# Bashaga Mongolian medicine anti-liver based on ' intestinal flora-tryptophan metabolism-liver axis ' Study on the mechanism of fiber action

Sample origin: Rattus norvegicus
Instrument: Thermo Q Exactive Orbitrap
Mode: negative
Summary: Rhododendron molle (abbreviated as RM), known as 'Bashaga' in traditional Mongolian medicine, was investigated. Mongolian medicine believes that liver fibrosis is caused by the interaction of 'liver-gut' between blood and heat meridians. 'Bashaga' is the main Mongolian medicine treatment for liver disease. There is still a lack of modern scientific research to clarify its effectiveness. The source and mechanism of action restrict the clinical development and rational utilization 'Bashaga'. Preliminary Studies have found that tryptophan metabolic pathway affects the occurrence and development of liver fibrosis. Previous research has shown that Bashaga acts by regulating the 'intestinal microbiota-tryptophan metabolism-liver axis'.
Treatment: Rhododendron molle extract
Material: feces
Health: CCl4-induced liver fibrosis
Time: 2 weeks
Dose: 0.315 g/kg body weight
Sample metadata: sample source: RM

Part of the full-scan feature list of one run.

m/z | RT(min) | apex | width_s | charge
568.3671 | 7.49 | 6.0e4 | 11 | -
332.1737 | 7.49 | 5.1e4 | 48 | -
640.4498 | 7.49 | 4.1e4 | 15 | -
379.2851 | 7.53 | 2.9e5 | 7 | -
219.8447 | 7.53 | 1.4e5 | 89 | -
606.3415 | 7.53 | 1.2e5 | 7 | -
337.2382 | 7.53 | 9.5e4 | 15 | -
437.2694 | 7.53 | 8.7e4 | 11 | -
433.2958 | 7.53 | 7.7e4 | 22 | -
431.2797 | 7.53 | 6.9e4 | 9 | -
496.3356 | 7.53 | 6.4e4 | 22 | -
643.4750 | 7.53 | 4.1e4 | 20 | -
563.3574 | 7.53 | 3.2e4 | 13 | -
457.3328 | 7.57 | 5.1e5 | 9 | 1
540.3302 | 7.57 | 3.0e5 | 9 | -
457.2960 | 7.57 | 1.6e5 | 13 | -
225.9260 | 7.57 | 8.8e4 | 46 | -
603.2614 | 7.57 | 8.4e4 | 9 | -
461.2907 | 7.57 | 6.8e4 | 11 | -
301.1840 | 7.57 | 4.1e4 | 17 | -
449.3634 | 7.57 | 3.6e4 | 11 | -
635.4150 | 7.57 | 3.5e4 | 59 | -
619.4206 | 7.57 | 3.1e4 | 22 | -
495.3127 | 7.57 | 3.0e4 | 35 | -
128.0088 | 7.60 | 4.6e5 | 118 | -
213.9159 | 7.60 | 2.8e5 | 52 | -
224.8263 | 7.60 | 2.7e5 | 87 | -
209.9483 | 7.60 | 1.8e5 | 46 | 1
257.8188 | 7.60 | 1.8e5 | 87 | -
255.8218 | 7.60 | 1.7e5 | 89 | -
529.3146 | 7.60 | 1.4e5 | 11 | -
213.8824 | 7.60 | 1.1e5 | 87 | -
193.8147 | 7.60 | 1.0e5 | 35 | -
226.8234 | 7.60 | 9.0e4 | 76 | -
561.2524 | 7.60 | 8.7e4 | 6 | -
620.2501 | 7.60 | 6.4e4 | 11 | -
508.3356 | 7.60 | 6.2e4 | 11 | -
146.9600 | 7.60 | 6.0e4 | 44 | -
259.8160 | 7.60 | 5.9e4 | 81 | -
198.8076 | 7.60 | 4.2e4 | 59 | -
196.8105 | 7.60 | 3.6e4 | 57 | -
248.9213 | 7.60 | 3.5e4 | 39 | -
224.9082 | 7.64 | 4.2e5 | 70 | -
222.8292 | 7.64 | 3.2e5 | 85 | -
277.1442 | 7.64 | 2.9e5 | 6 | -
469.2951 | 7.64 | 2.7e5 | 11 | 1
103.9188 | 7.64 | 2.2e5 | 61 | -
449.1631 | 7.64 | 2.0e5 | 6 | -
621.4004 | 7.64 | 1.6e5 | 9 | -
527.3041 | 7.64 | 1.5e5 | 15 | -
341.2692 | 7.64 | 7.5e4 | 20 | -
405.2643 | 7.64 | 7.0e4 | 13 | -
299.1682 | 7.64 | 6.6e4 | 9 | -
242.8993 | 7.64 | 6.3e4 | 35 | -
478.3247 | 7.64 | 5.9e4 | 74 | -
188.9322 | 7.64 | 5.4e4 | 96 | -
340.2029 | 7.64 | 4.5e4 | 50 | -
547.3632 | 7.64 | 3.5e4 | 28 | -
148.9690 | 7.64 | 3.4e4 | 37 | -
159.8589 | 7.64 | 3.1e4 | 35 | -
636.2011 | 7.68 | 1.6e5 | 11 | -
552.2026 | 7.68 | 1.6e5 | 9 | -
520.2650 | 7.68 | 1.6e5 | 15 | -
548.3411 | 7.68 | 1.1e5 | 9 | 1
465.3215 | 7.68 | 6.3e4 | 50 | -
407.2799 | 7.68 | 6.0e4 | 33 | -
522.3512 | 7.68 | 4.3e4 | 61 | -
363.2196 | 7.68 | 3.8e4 | 11 | -
112.9979 | 7.68 | 3.3e4 | 37 | -
460.3147 | 7.68 | 3.1e4 | 9 | -
521.2936 | 7.71 | 3.9e5 | 11 | 1
564.3322 | 7.71 | 3.5e5 | 11 | 1
699.3799 | 7.71 | 2.5e5 | 15 | 1
333.2045 | 7.71 | 1.9e5 | 9 | -
634.2042 | 7.71 | 1.8e5 | 9 | -
502.2937 | 7.71 | 1.7e5 | 13 | 1
598.2277 | 7.71 | 1.5e5 | 9 | -
481.2626 | 7.71 | 1.1e5 | 11 | -
436.0869 | 7.71 | 8.3e4 | 9 | -
492.3410 | 7.71 | 7.3e4 | 63 | -
239.1284 | 7.71 | 6.6e4 | 115 | -
539.2673 | 7.71 | 5.6e4 | 9 | -
257.2119 | 7.71 | 5.5e4 | 20 | -
653.3728 | 7.71 | 4.8e4 | 9 | -
359.2230 | 7.71 | 4.4e4 | 17 | -
545.3464 | 7.71 | 4.3e4 | 24 | -
587.3224 | 7.75 | 2.8e5 | 7 | -
725.3957 | 7.75 | 2.6e5 | 9 | -
557.3112 | 7.75 | 2.1e5 | 9 | -
247.8920 | 7.75 | 1.9e5 | 87 | -
475.3060 | 7.75 | 1.6e5 | 13 | 1
205.8389 | 7.75 | 1.3e5 | 105 | -
403.2849 | 7.75 | 1.2e5 | 9 | -
573.3791 | 7.75 | 1.2e5 | 9 | -
104.9266 | 7.75 | 1.0e5 | 59 | -
525.2883 | 7.75 | 9.0e4 | 11 | -
144.9421 | 7.75 | 7.9e4 | 76 | -
576.3324 | 7.75 | 7.1e4 | 15 | -
411.1469 | 7.75 | 7.0e4 | 9 | -
251.2012 | 7.75 | 6.5e4 | 15 | -
